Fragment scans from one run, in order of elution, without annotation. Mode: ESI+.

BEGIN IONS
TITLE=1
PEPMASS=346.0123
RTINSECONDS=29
302.0254 100
284.0217 27
214.0499 25
258.0337 25
171.0203 15
112.1013 14
194.0251 13
172.9860 13
328.0153 12
243.0107 11
141.1039 9
301.0971 9
212.0247 8
143.0106 8
285.9899 7
286.0102 7
70.0718 7
196.0430 6
END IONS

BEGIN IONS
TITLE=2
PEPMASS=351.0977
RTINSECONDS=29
351.1028 100
252.9167 16
END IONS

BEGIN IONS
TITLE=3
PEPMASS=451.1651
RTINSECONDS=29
451.1652 100
331.1344 83
395.0967 20
387.1965 14
377.0912 14
433.1930 8
306.8845 6
433.1563 4
275.0799 3
117.0119 3
END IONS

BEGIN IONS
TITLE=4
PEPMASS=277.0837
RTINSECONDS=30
277.0816 100
217.0163 8
157.0485 6
145.0742 3
165.0670 2
END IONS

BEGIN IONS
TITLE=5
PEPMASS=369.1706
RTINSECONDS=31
195.0367 100
327.0729 76
106.0691 35
175.1161 33
324.9984 15
END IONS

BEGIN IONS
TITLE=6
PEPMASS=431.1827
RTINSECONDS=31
237.0826 100
195.0352 74
431.1870 31
116.9673 26
217.0198 4
END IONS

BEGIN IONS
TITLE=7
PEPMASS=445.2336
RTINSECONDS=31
445.2303 100
59.0638 36
195.0403 12
59.0821 7
399.2871 5
116.9696 3
271.2028 3
157.1007 3
427.3093 2
END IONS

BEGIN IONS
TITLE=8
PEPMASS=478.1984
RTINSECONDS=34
478.1949 100
450.1999 59
460.1823 40
297.1213 18
387.1562 10
362.1469 9
195.0345 3
END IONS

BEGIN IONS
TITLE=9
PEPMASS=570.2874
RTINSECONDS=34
195.0361 100
570.2874 68
116.9686 15
END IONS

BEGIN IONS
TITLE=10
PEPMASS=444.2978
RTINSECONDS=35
376.2591 100
383.9730 56
444.2938 47
346.0190 44
69.0469 22
END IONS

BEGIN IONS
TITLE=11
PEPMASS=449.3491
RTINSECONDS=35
449.3446 100
376.2606 45
393.0925 29
337.0193 13
195.0313 8
255.0815 6
74.0999 4
255.0083 4
431.0794 2
389.0850 2
END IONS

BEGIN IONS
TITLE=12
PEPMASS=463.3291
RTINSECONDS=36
463.3289 100
376.2631 68
195.0349 21
376.2805 20
88.0791 9
444.9968 9
403.0776 9
302.1847 8
401.9626 4
384.9792 4
376.3012 4
232.9863 3
END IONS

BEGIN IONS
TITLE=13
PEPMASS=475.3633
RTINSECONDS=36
475.3625 100
376.2602 87
415.2089 27
100.1141 11
458.3413 6
414.9530 5
302.1861 5
415.2393 4
END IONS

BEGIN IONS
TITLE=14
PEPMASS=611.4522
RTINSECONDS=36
611.4517 100
376.2595 57
219.1727 36
293.1839 3
398.2426 3
203.1425 3
195.0362 2
END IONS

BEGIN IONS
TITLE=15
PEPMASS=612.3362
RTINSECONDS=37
237.0819 100
195.0361 36
612.3333 22
376.2592 6
116.9693 5
377.2614 5
299.0985 4
END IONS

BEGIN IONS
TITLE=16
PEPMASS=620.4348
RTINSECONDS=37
245.1861 100
620.4282 40
245.1604 17
425.1495 11
142.1239 7
195.0372 5
143.1102 4
END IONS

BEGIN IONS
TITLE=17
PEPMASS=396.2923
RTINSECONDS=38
379.2672 100
396.2943 13
378.2657 12
149.0243 3
305.1944 3
END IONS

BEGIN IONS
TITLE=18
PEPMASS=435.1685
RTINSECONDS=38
435.1693 100
229.0040 59
376.2571 42
183.0422 33
165.0308 24
379.1094 14
117.0106 11
147.0200 7
417.1539 6
195.0386 5
215.0841 4
59.0624 4
159.0212 3
135.0220 3
82.9949 2
377.2627 2
147.1192 2
417.1915 2
END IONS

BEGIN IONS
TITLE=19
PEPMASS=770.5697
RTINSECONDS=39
377.2630 100
376.2592 64
378.2646 59
394.2882 55
393.2858 34
395.2927 31
753.5165 16
END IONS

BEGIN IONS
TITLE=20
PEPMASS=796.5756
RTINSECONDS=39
421.3169 100
376.2583 37
796.5682 14
377.2613 4
END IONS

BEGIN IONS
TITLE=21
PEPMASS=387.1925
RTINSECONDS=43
331.1307 100
387.1933 91
175.0162 35
275.0682 11
231.0774 7
227.0473 4
END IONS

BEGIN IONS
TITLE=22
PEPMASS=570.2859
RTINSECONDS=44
195.0364 100
570.2870 82
116.9688 13
376.2592 3
END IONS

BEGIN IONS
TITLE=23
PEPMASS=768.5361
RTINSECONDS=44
376.2601 100
393.2861 67
768.5386 20
751.5131 11
END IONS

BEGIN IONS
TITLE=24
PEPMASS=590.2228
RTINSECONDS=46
590.2266 100
534.1673 22
369.1814 14
313.1175 7
181.0276 5
544.1900 4
396.0969 4
488.1293 2
83.0519 2
304.0877 2
396.0720 2
227.0455 1
511.9366 1
176.0097 1
201.0435 1
283.1053 1
395.0752 1
274.0812 1
END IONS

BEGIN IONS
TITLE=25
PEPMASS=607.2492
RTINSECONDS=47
590.2266 100
534.1685 15
607.2567 15
313.1180 4
369.1783 4
END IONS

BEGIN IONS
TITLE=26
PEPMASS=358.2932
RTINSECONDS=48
256.9649 100
358.2954 100
341.0945 21
305.2439 13
85.0306 11
274.9762 8
323.2587 8
98.9769 6
299.2229 4
341.1254 4
279.2325 4
144.0996 3
END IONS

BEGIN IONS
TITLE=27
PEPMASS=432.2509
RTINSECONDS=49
432.2519 100
331.1313 98
390.9754 95
387.1941 93
195.0349 77
391.1622 74
238.0865 62
237.0841 53
391.1777 51
396.3060 32
196.0408 28
275.0706 26
116.9694 26
414.3008 15
175.0123 13
350.0635 11
285.0782 10
415.2086 9
END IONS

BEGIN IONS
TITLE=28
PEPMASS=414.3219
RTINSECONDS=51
414.3206 100
369.1797 42
313.1179 17
232.9823 12
329.1740 11
293.0089 11
396.2299 9
83.0526 8
145.0520 7
313.1388 7
85.0292 4
396.2453 3
88.0815 1
END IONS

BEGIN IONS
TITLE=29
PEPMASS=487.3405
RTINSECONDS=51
487.3383 100
427.0116 29
324.9067 7
405.2249 6
469.3313 5
427.0457 5
445.0161 3
232.9780 2
232.9909 2
116.9703 2
END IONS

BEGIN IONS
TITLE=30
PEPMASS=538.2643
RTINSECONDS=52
451.1630 100
493.2082 57
331.1295 53
377.0901 30
387.1960 29
395.1027 28
195.0333 20
479.1033 10
451.1950 10
441.9652 10
479.1210 8
433.1443 7
431.8271 7
377.1154 7
231.0738 5
184.0725 5
433.1571 4
265.1128 4
END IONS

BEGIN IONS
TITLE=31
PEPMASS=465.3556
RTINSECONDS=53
405.1596 100
349.0986 91
429.3327 45
447.3500 40
465.3552 33
405.3412 31
448.2039 29
59.0649 21
447.3062 16
387.3152 14
195.0332 12
293.0304 12
217.1842 10
205.1832 10
173.1293 9
447.3293 7
411.3185 7
317.2500 6
END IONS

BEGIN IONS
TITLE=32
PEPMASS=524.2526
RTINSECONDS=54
451.1635 100
395.1011 14
331.1310 13
387.1944 11
524.2529 9
433.1520 9
507.2253 6
377.0920 5
END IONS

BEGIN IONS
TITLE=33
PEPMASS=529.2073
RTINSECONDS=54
473.1480 100
529.2099 31
409.1736 24
END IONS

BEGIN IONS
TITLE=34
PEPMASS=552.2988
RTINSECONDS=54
451.1640 100
395.1065 23
331.1299 15
433.1517 12
496.2292 11
387.1880 8
377.0862 6
59.0628 4
195.0367 4
550.5137 3
END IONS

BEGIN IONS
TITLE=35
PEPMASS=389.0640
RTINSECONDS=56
195.0361 100
116.9687 38
371.0545 16
389.0668 6
134.9790 4
END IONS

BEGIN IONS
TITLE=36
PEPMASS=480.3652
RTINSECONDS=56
427.3219 100
184.0801 37
399.3372 25
195.0333 25
409.3142 19
329.2506 19
207.0342 18
445.3186 18
313.2191 17
281.0613 16
463.3463 11
299.1495 11
299.1642 11
463.2362 7
357.2490 6
303.2243 5
287.1407 5
133.1016 4
END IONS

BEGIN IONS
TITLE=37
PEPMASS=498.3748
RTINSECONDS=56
481.1779 100
425.1114 54
397.1199 40
372.9766 33
195.0405 17
304.2950 8
481.2230 8
249.1853 7
304.1658 6
425.1351 5
187.1529 5
313.1230 4
END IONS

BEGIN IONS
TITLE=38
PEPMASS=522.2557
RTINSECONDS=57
449.1461 100
393.0865 38
337.0212 14
505.2169 6
195.0361 5
260.9908 4
END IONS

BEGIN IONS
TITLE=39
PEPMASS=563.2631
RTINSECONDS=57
563.2625 100
195.0338 44
59.0646 20
369.0422 20
371.0499 17
503.1561 12
116.9673 8
527.2302 8
503.1261 8
134.9731 7
116.9803 4
371.0705 3
END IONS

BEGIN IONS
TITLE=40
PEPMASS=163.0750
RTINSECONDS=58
105.0354 100
163.0740 61
77.0405 43
51.0302 13
133.0716 9
END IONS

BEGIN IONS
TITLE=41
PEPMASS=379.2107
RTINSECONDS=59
149.0230 100
214.9559 59
195.0338 21
256.9833 20
101.0590 18
300.9271 16
249.0729 14
343.2592 11
257.0036 10
END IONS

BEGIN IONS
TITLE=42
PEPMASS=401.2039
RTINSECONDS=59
59.0638 100
289.0753 26
59.0711 23
59.0809 20
133.0252 18
88.0780 10
END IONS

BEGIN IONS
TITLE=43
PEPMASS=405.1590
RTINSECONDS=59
349.0984 100
405.1600 43
195.0379 24
293.0357 14
116.9698 14
227.0413 9
175.0143 9
231.0805 5
211.0289 5
END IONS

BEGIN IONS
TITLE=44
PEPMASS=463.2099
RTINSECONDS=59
463.2110 100
59.0608 50
195.0330 42
342.0202 37
445.0219 28
59.0694 26
358.9974 13
END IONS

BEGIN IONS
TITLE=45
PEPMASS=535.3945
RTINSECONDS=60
535.3995 100
499.3845 68
517.3954 47
319.2683 19
195.0382 16
517.2386 14
391.3089 12
389.2865 12
379.2648 12
256.9669 10
391.2963 8
517.3760 7
223.1662 6
394.0824 6
391.2796 4
291.2307 4
END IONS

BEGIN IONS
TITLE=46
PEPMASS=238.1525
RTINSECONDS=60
116.9671 100
196.0402 94
238.1551 88
117.9725 68
195.0368 62
196.1447 37
84.0819 36
155.0802 13
196.1084 13
221.1498 12
182.0825 11
57.0735 10
101.0598 10
154.0636 10
92.9356 10
203.0620 9
196.0678 9
155.0934 8
END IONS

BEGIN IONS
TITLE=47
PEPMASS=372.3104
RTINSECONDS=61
372.3094 100
85.0309 11
195.0369 5
313.2352 5
196.0404 5
175.0179 3
211.2032 3
116.9703 2
315.1371 2
316.1368 1
117.9738 1
329.0046 1
330.0109 1
355.1069 1
316.1553 1
60.0832 1
355.1880 1
331.0355 1
END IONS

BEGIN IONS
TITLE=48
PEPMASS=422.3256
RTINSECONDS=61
422.3261 100
349.0971 63
405.1605 53
293.0324 14
175.0190 8
340.2212 5
85.0294 3
377.2548 3
119.0276 3
149.1350 3
227.0481 2
362.2048 2
339.1368 2
END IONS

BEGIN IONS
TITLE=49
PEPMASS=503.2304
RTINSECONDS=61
503.2302 100
195.0367 19
447.1729 17
217.0958 10
253.0826 6
443.0833 5
476.0531 4
309.0468 4
443.0403 4
315.1340 3
309.1454 3
143.0849 3
165.0336 2
END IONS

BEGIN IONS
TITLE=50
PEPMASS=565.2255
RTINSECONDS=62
371.0537 100
195.0355 23
329.0068 13
310.9948 5
116.9690 3
268.9489 3
END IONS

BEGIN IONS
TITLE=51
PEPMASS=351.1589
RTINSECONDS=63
277.0868 100
193.0622 81
233.0538 40
351.1566 32
259.0774 19
202.0825 14
231.0799 13
295.1010 12
149.0234 9
249.0951 8
84.0866 6
221.0932 5
116.9732 4
END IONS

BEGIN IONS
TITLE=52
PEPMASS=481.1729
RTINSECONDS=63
481.1789 100
425.1116 70
195.0404 40
425.1300 34
165.0290 25
333.8583 15
175.0115 12
257.0635 10
181.0286 3
END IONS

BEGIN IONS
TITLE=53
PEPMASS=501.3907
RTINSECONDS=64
445.1441 100
445.1724 62
360.2599 56
128.0399 27
483.3739 26
195.0344 25
245.2176 19
483.3941 13
END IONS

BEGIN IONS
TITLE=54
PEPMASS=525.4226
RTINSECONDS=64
452.1646 100
451.1623 98
59.0638 92
393.1888 91
489.2781 51
465.1976 50
195.0395 48
378.9886 45
184.0762 39
507.3774 26
465.2858 25
452.1875 12
END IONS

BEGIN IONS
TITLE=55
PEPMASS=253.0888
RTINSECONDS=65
195.0367 100
116.9683 77
59.0642 43
134.9787 5
253.0912 4
152.9893 4
END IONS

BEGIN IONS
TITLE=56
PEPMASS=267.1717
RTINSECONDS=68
98.9855 100
267.1725 26
155.0459 23
211.1101 23
249.1908 3
END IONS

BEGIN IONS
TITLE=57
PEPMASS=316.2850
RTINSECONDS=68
281.2477 100
299.2571 46
263.2366 23
245.2283 14
256.9629 11
81.0727 9
135.1281 9
133.0995 7
163.1481 6
253.2549 6
175.1471 6
235.2429 6
109.1026 5
137.1318 5
179.1889 5
155.1404 5
95.0866 5
274.9777 4
END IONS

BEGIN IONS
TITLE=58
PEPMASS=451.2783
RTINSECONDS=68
390.9693 100
231.0783 23
390.9917 22
195.0303 16
214.9542 11
165.0327 5
END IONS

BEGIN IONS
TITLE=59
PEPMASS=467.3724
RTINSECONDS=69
431.3544 100
413.3461 92
467.3657 74
449.3611 73
403.3495 49
407.1626 14
279.2325 11
421.3849 10
203.1806 7
99.0869 7
147.0801 6
119.0949 6
265.2158 6
215.1807 5
195.0391 5
329.2722 3
END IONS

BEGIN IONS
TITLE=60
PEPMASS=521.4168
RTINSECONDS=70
184.0725 100
185.0780 33
521.4162 26
503.3285 15
504.2375 6
347.2967 6
494.3271 4
125.0002 4
86.0973 3
END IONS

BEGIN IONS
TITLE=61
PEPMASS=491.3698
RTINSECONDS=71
491.3672 100
195.0393 36
427.3549 24
116.9699 12
184.0730 8
END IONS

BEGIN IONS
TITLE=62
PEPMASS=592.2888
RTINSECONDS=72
592.2922 100
532.2733 28
476.2437 14
184.0743 10
513.9759 9
575.2260 7
293.1823 7
429.1721 6
429.1493 5
104.1089 5
532.3205 4
162.9443 1
125.0100 1
END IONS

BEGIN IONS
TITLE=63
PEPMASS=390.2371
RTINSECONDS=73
195.0357 100
196.0391 96
116.9682 48
372.0585 31
117.9715 21
390.2376 16
134.9785 8
306.1789 7
END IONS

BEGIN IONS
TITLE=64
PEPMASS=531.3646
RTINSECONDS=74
531.3655 100
195.0389 36
289.1816 7
307.1914 6
513.3618 5
337.2326 4
307.1753 4
337.2163 3
84.0818 3
104.1103 1
END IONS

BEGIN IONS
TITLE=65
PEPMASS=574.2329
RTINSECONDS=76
574.2363 100
368.0677 19
176.0112 10
204.0440 10
507.2399 6
83.0502 5
185.0792 3
274.0883 2
147.0806 2
290.0797 2
135.0215 1
117.0143 1
184.0741 1
END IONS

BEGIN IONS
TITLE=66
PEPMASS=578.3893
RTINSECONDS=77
520.3389 100
184.0736 23
578.3955 8
502.3210 7
104.1084 4
END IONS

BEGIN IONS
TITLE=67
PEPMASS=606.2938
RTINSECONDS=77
606.2851 100
547.2253 26
367.1899 13
217.0177 9
531.2827 8
412.0376 7
104.1049 5
104.1136 3
550.2534 2
218.0112 1
217.0251 1
END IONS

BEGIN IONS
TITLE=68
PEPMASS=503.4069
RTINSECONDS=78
362.2745 100
503.4064 60
361.2733 22
195.0373 11
117.0802 10
121.1034 8
485.3898 8
447.1677 7
190.1626 6
171.1064 6
145.1061 6
246.2267 6
119.0828 5
407.3195 5
END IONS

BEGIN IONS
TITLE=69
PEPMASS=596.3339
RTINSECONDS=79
596.3346 100
184.0721 55
353.1974 3
594.3073 2
550.1686 2
195.0360 2
402.2028 2
146.9791 2
END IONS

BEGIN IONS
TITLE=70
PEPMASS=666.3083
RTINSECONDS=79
666.3027 100
606.2755 33
367.1945 17
184.0759 11
503.1882 10
550.2678 5
104.1162 3
367.2192 2
104.1102 1
END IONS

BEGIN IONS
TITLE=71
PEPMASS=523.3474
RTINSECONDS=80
523.3484 100
184.0748 34
505.3506 15
186.0762 8
520.3470 7
185.0786 7
125.0003 6
104.1072 4
166.0655 4
187.0825 3
337.2727 2
86.0981 2
502.3113 2
105.1111 2
188.1413 2
END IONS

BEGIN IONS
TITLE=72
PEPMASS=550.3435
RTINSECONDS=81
550.3474 100
491.2757 40
104.1078 18
161.0197 14
185.0769 13
367.3019 13
447.2489 12
477.2268 10
186.0786 10
184.0724 8
520.3807 6
184.0859 3
502.2575 2
429.3155 2
184.0168 1
END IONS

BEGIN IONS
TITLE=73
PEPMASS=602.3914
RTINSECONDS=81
544.3394 100
184.0747 12
602.3928 8
526.3355 8
END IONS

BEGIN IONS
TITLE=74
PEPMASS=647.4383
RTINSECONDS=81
647.4353 100
104.1083 10
558.2922 8
629.2735 4
587.2538 4
587.2760 2
520.3341 2
195.0363 2
319.1951 2
104.1221 1
601.3250 1
217.0191 1
END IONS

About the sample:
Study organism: Homo sapiens/Rattus norvegicus
Study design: Plasma from obese breast cancer survivors in a clinical weight loss study (low carbohydrate or low fat diet) was profiled by LC-MS, alongside rat plasma and mammary fat pad tissue from a parallel weight loss model.
Method: QTOF positive mode
Data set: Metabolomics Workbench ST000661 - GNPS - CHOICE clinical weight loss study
